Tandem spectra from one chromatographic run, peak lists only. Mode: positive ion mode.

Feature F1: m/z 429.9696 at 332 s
strong (>30%): 410.2652 411.2131 412.2534
medium (5-30%): 260.2637 394.2719 400.3445 413.2853 428.3031
weak (<5%): 232.1597 272.0536 302.1708 385.2375 392.2999 411.3156

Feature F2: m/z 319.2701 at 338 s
strong (>30%): 301.0262
medium (5-30%): 263.0266 272.0726 273.0207 299.1791 300.0331 302.0564 304.0034
weak (<5%): 243.0468 249.0361 276.9894 283.0794 286.0579 291.0781

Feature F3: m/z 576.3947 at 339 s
strong (>30%): 558.3228 559.3113
medium (5-30%): 414.2974 560.2937
weak (<5%): 398.3334 557.1575

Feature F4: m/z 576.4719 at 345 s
strong (>30%): 558.3242 559.3024
medium (5-30%): 560.3322
weak (<5%): 253.1578 557.2741

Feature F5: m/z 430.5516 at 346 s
strong (>30%): 412.2779 413.2955
medium (5-30%): 171.1451 197.0827 225.1069 368.3086 370.2704 384.3135 386.2855 394.2642 395.3300 410.2770 411.1993 428.2573

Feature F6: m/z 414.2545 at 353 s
strong (>30%): 382.2574 412.2755
medium (5-30%): 128.1091 155.0622 169.0020 182.0749 183.1284 196.1095 223.0599 236.0860 251.1339 383.2391 396.3203 397.3347

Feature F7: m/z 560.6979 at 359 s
strong (>30%): 398.3165
medium (5-30%): 380.3315 399.3226 542.2645
weak (<5%): 291.0699 366.3253 400.3200 543.3300

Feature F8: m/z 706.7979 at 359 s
strong (>30%): 398.3486 560.3118 561.3789
medium (5-30%): 380.3252 399.3118 562.3553
weak (<5%): 400.3809

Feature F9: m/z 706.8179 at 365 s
strong (>30%): 398.3037 560.3311 561.3510
medium (5-30%): 380.3393 399.2723 562.4094 643.1339 660.0629 661.0308 687.1005
weak (<5%): 299.9977 399.4463 668.9473 688.1254

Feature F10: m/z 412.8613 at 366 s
strong (>30%): 382.2829 394.3337 396.2923
medium (5-30%): 133.1461 143.1322 155.0778 181.2009 183.1299 197.0878 209.0978 223.1535 251.1864 283.1662 410.2076

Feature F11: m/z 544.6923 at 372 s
strong (>30%): 398.3147 399.3267 526.1936
medium (5-30%): 380.2953 381.2855 413.1530 427.1608 457.1705 509.1331 510.2206 525.2163 527.2042 528.2689 535.8672

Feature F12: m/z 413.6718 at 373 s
strong (>30%): 267.1349 396.3050 397.2935 398.2749 410.2885
medium (5-30%): 126.1543 145.0917 150.1346 173.1094 206.1850 209.0902 382.2277 394.3413 411.2473

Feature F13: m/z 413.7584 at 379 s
strong (>30%): 267.1205 394.2625 396.2954 397.2486
medium (5-30%): 150.0890 152.0858 173.0590 206.1457 207.1042 234.0428 268.1583 269.1335 326.0919 398.2918

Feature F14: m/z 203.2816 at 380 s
strong (>30%): 119.1079 133.1079 145.1019 147.1141 159.0897 161.1061
medium (5-30%): 109.1114 131.1137 146.0876 160.1642 173.0497 175.1650 178.9219 192.0842

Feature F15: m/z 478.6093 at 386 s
strong (>30%): 380.3074 381.3102 398.3504
medium (5-30%): 382.3155 399.3080
weak (<5%): 400.2838

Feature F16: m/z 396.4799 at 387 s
strong (>30%): 157.0366 325.2761 377.2611 378.2838 380.3052 385.7094
medium (5-30%): 155.1164 162.1570 169.1948 223.0824 237.1349 375.9639 379.2293 381.3070

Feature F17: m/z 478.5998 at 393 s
strong (>30%): 380.3109 381.3303 398.3512
medium (5-30%): 382.2646 399.2792 441.2410 459.2539
weak (<5%): 400.2972 460.1997

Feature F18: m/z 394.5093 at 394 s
strong (>30%): 126.1700 129.1106 171.1203 173.0605 267.0776 378.3050 379.2812 392.2091
medium (5-30%): 159.1665 161.0569 195.0333 211.0975 268.2220 364.1815

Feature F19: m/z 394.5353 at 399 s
strong (>30%): 150.1879 152.1402 164.1049 166.0998 267.0835 376.2036 377.2518 379.2404 380.2969 381.2300
medium (5-30%): 126.1385 157.0207 375.1985 378.2018

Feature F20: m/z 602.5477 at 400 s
strong (>30%): 398.3319 399.3197 542.3315 543.2006 584.1901 585.2179
medium (5-30%): 380.3144 441.3357 543.9758 558.3116 566.2340 567.2887 583.0497 586.3074

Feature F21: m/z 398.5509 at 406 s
strong (>30%): 157.0703 199.0327 253.1768 327.2200 328.2979 382.3233 383.2272
medium (5-30%): 114.9638 128.0075 141.1374 159.1393 169.0329 171.0215 175.0271

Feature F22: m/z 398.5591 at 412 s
strong (>30%): 126.1586 143.0859 147.1239 157.1526 159.1331 253.2084 327.2557 380.3276 382.3037 383.2532 396.2957
medium (5-30%): 133.1113 171.0543 328.2933

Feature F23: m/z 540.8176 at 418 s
strong (>30%): 440.3494
medium (5-30%): 380.2726 381.3158 441.3204 522.1948
weak (<5%): 439.3498 442.3235 507.2025 521.2494 523.1198

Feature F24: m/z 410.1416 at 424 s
strong (>30%): 150.1155 204.1418 390.2302 392.2338 393.2497
medium (5-30%): 162.0681 178.1910 190.0381 205.1565 283.1306 378.2174 379.2681 391.1892 394.2157

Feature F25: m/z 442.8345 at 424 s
strong (>30%): 405.2690 423.2475 424.2310 425.2747
medium (5-30%): 261.1733 353.2221 379.3191 389.2359 395.2385 397.3516 406.2531 407.2195 414.2182 426.2459

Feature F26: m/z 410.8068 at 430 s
strong (>30%): 150.1173 204.1533 380.2792 394.2726
medium (5-30%): 176.1767 190.0567 191.1685 227.1570 272.2262 283.1179 391.2875 392.2574 393.2641 395.2790

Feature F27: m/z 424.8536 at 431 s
strong (>30%): 389.2604 405.2422 406.2146 407.2282
medium (5-30%): 233.1135 251.1222 283.1871 309.1394 353.1807 379.2095 387.1899 390.1968 395.2277 408.2491

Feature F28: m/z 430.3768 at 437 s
strong (>30%): 180.0233 273.0827
medium (5-30%): 274.0696
weak (<5%): 181.0204 275.1709 412.3113

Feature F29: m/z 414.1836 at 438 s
strong (>30%): 150.1118 204.1655 382.2559 396.2870
medium (5-30%): 151.1393 178.1775 191.1754 205.1599 271.1603 380.3041 383.1854 395.3236 397.3009 398.2546

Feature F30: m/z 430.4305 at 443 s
strong (>30%): 180.0341 273.1116
medium (5-30%): 274.1114 412.2668
weak (<5%): 181.1058 411.2335 413.1594

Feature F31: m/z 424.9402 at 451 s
strong (>30%): 407.2226
medium (5-30%): 215.1937 243.0764 281.1886 283.1694 319.2383 337.1783 355.1917 379.2904 389.2254 390.2309 397.2886 405.2627 408.2425

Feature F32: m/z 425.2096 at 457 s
strong (>30%): 405.2500 407.2396
medium (5-30%): 265.1477 319.1832 323.2120 337.2203 355.2344 379.3148 387.2278 389.2796 390.2274 397.2991 406.2556 408.2474

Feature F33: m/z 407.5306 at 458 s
strong (>30%): 379.2877 389.2626
medium (5-30%): 291.1904 301.1735 309.2462 319.2234 323.2132 337.2323 347.2510 361.2705 363.2695 371.2464 380.2662 390.2266

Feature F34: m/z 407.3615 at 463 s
strong (>30%): 379.2687 389.2423 390.2431
medium (5-30%): 265.1125 267.1527 291.2105 305.1498 319.1392 337.1685 361.3036 363.2532 371.2960 380.2512 387.2358

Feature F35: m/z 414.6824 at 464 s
strong (>30%): 150.1473 180.0546 181.0276 204.1349 255.1159 256.0622 395.1744 398.2888
medium (5-30%): 257.0904 370.2037 384.2833 396.2695 397.3132 399.2819

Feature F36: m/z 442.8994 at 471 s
strong (>30%): 407.2448 423.2722 424.2793 425.2715
medium (5-30%): 165.1291 215.1691 315.2044 353.1978 355.0708 379.2850 397.2369 405.2234 406.2866 426.2530

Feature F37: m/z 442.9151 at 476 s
strong (>30%): 407.2588 423.2574 425.2549
medium (5-30%): 191.1049 235.2204 263.1899 325.1641 379.2917 396.2479 397.2974 405.2376 408.2586 424.2747 426.2427

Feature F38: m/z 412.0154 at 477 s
strong (>30%): 180.0308 233.1070 251.1527 392.1368
medium (5-30%): 145.1197 181.0823 234.1155 252.0440 255.1060 273.0376 283.1847 296.1570 393.1781 394.2293

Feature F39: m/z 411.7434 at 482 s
strong (>30%): 180.0831 392.1711 393.2282
medium (5-30%): 190.0339 233.1393 251.1563 255.0885 283.1981 289.0312 296.1498 297.1903 375.3357 391.7573 394.1841

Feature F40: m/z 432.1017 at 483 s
strong (>30%): 273.0809 412.2595 413.2463
medium (5-30%): 181.9953 245.0369 269.1853 274.1041 383.0568 394.2521 395.1991 397.2475 402.2620 414.2683 415.2918

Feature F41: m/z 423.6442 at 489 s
strong (>30%): 405.2261 406.2220 407.2093
medium (5-30%): 223.0700 265.1316 295.1360 335.1965 353.1849 355.2019 369.1152 377.2403 387.2183 389.2033 404.2132

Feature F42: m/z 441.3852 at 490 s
strong (>30%): 396.2659 405.2531 421.2133 422.2393 423.2532 424.2597
medium (5-30%): 313.1583 335.2236 351.1872 355.1664 357.2178 369.1924 371.1530 403.1871

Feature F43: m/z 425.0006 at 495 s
strong (>30%): 299.1732 301.1522 407.2742
medium (5-30%): 283.1779 300.1794 302.1703 309.1888 337.1597 355.2109 379.2707 380.2347 389.2950 405.2331 408.2385

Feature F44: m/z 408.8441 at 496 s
strong (>30%): 389.2570 390.2299
medium (5-30%): 265.1261 281.1523 282.1249 283.1220 295.2122 323.2039 325.1959 337.2063 361.2734 363.2248 379.2674 391.2392

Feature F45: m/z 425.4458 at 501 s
strong (>30%): 337.1863 407.2613 408.2685
medium (5-30%): 283.1429 299.1214 300.1470 301.1523 319.2226 355.2239 379.2582 389.2507 398.2725 405.2692 406.2839

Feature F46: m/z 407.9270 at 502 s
strong (>30%): 389.2451 391.2342
medium (5-30%): 249.0712 265.1392 281.1535 283.1635 295.1828 307.1630 319.1405 337.1748 363.2606 379.2638 388.2056 390.2310

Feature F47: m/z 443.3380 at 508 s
strong (>30%): 407.2592 425.2466
medium (5-30%): 267.2229 283.1317 337.2196 389.2816 397.2452 405.2216 408.2560 409.2969 423.3041 424.3143 426.2480 427.2788

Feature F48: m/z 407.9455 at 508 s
strong (>30%): 337.2038 389.2462
medium (5-30%): 265.1714 281.1332 283.1370 295.1768 305.1260 319.2113 323.2485 361.2055 371.2228 379.2573 390.2333 391.2578

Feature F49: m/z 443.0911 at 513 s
strong (>30%): 407.2802 423.2682 425.2831
medium (5-30%): 215.1020 261.1666 285.1705 323.1816 343.2268 355.2528 397.3030 405.2585 408.2857 424.2630 426.2728

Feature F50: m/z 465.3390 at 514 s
strong (>30%): 446.3436 447.2289 448.2745
medium (5-30%): 173.1647 209.0316 226.1284 278.0450 395.1692 403.2799 405.1586 407.1916 425.1989 428.1708 429.2283

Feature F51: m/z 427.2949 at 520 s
strong (>30%): 285.1434 339.2064 409.2833
medium (5-30%): 286.2269 293.2036 301.1485 302.1518 311.2538 313.1829 357.2328 381.2749 391.2770 392.2544 410.2803

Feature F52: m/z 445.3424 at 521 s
strong (>30%): 381.3183 409.2875 427.2897
medium (5-30%): 285.1744 295.2571 311.2104 313.1637 339.2199 363.2706 382.2924 391.2738 399.3026 410.2818 428.2377

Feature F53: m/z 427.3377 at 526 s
strong (>30%): 407.2698 409.2905
medium (5-30%): 283.1819 285.2109 301.1615 337.1974 339.1903 379.2825 381.2542 389.2807 391.2701 392.2197 408.2785 410.2754

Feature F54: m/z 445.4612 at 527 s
strong (>30%): 247.1410 426.2818 427.2754 429.2685
medium (5-30%): 381.3568 408.2758 409.2931 411.2788 428.2642
weak (<5%): 285.1532 286.1429 339.1729 399.3008 425.3537

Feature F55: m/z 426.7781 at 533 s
strong (>30%): 407.2676 409.2635
medium (5-30%): 175.1498 191.1449 215.1391 283.1958 285.1495 309.1982 311.1952 337.1442 389.2342 391.2561 408.2850 410.3195

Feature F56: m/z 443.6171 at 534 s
strong (>30%): 407.2640 425.2688 427.2769
medium (5-30%): 283.1182 285.1604 293.1640 311.1533 312.1788 327.2020 389.2854 408.2715 409.2948 424.3065 426.2359

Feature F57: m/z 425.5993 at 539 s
strong (>30%): 407.2447 408.2546 409.2422
medium (5-30%): 175.1781 231.0908 283.0726 301.1361 309.1814 311.1348 337.1916 379.2740 381.2560 389.2610 406.2549

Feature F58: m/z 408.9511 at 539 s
strong (>30%): 283.1312 337.1635 338.1690 339.1991 389.2844 391.2477
medium (5-30%): 229.1751 265.1055 279.2216 307.1613 319.1990 323.1757 379.2177 390.2488

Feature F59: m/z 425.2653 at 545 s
strong (>30%): 389.2357 405.2247 407.2526 408.2456
medium (5-30%): 265.1588 283.1299 299.1768 301.1357 311.1512 319.1377 337.2162 379.3184 390.2520 406.2671

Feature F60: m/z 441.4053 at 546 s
strong (>30%): 161.1165 423.2499
medium (5-30%): 162.1369 279.2220 317.2368 353.2460 395.2499 405.2541 406.3035 407.2020 421.2832 422.2548 424.2466 425.2203

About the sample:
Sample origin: Fungi
Mass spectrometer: amaZon X
Study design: Crude extracts of many fungal strains isolated from plant root endosphere were profiled by UPLC-ESI-MS/MS for chemotaxonomy. Each run is a different strain in pure culture.
Preparation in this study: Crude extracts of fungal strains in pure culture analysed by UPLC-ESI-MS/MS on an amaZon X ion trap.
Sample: setting: root endosphere isolate; material: crude extract of pure fungal culture; method: UPLC-ESI-MS/MS, amaZon X
Study: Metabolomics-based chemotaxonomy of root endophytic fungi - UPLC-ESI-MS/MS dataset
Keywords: Endophytes, Fungi
Repository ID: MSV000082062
